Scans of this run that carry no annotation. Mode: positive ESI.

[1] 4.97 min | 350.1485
#mass,Height
130.0646,10000
136.0623,536
199.0233,938
261.0061,1736
350.1488,1276

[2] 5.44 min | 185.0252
#mass,Height
81.0330,4189
109.0277,10000
137.0220,2289
143.0506,416
185.0260,7280

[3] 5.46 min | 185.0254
#mass,Height
81.0327,3918
109.0277,10000
137.0227,2435
140.9996,517
185.0261,7368

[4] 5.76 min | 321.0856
#mass,Height
231.0898,522
259.0849,3958
277.0960,854
303.0748,4192
321.0851,10000

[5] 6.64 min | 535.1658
#mass,Height
183.0466,3552
211.0411,476
245.0295,4473
291.1445,10000

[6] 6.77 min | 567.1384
#mass,Height
123.0659,682
201.0033,228
213.0029,344
243.9677,4209
245.9640,401
258.9910,883
261.9776,536
277.0016,5879
291.1448,10000
567.1398,4014

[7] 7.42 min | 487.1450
#mass,Height
393.1370,915
411.0940,887
439.1432,1063
441.1059,275
453.1053,398
457.1003,2683
471.1149,1306
487.1467,10000

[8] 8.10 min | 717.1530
#mass,Height
291.1443,473
441.1227,1835
455.1392,4263
503.1431,6846
717.1542,10000

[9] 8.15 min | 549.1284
#mass,Height
230.9957,3049
441.1035,480
501.0724,1196
531.1208,864
549.1279,10000

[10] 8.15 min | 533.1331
#mass,Height
331.0669,422
485.1319,1387
503.0866,2556
533.1337,10000

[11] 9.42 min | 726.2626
#mass,Height
70.0646,1295
229.1539,10000
323.0512,2908
726.2669,457

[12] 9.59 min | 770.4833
#mass,Height
376.2592,2355
393.2855,1144
395.2329,903
398.2408,10000
404.2385,364
582.8582,570

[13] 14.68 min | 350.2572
#mass,Height
95.0850,536
112.0277,1600
131.0015,3694
231.1432,1409
295.1947,3074
313.2058,2218
350.2584,10000

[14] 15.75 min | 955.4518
#mass,Height
525.1807,258
581.2429,3181
637.3055,10000

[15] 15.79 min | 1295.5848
#mass,Height
637.3071,486
659.2878,10000
660.2921,3535
977.9384,2178
1295.5870,5186

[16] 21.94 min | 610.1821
#mass,Height
73.0461,6118
147.0647,4111
149.0438,2395
221.0835,5532
266.9979,4526
281.0504,4175
285.0092,3369
299.0615,2443
355.0691,10000
610.1830,7476

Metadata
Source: Burkholderia cenocepacia
MS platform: impact II
Preparation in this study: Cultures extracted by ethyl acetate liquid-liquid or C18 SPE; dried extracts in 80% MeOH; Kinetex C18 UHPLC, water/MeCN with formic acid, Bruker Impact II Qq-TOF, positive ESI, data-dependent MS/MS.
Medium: LB
Extract: ethyl acetate liquid-liquid
Dose: 30 uM
Time: 24 h
Strain: C5424
Data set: Burkholderia trimethoprim SCFM2vsLB
Accession: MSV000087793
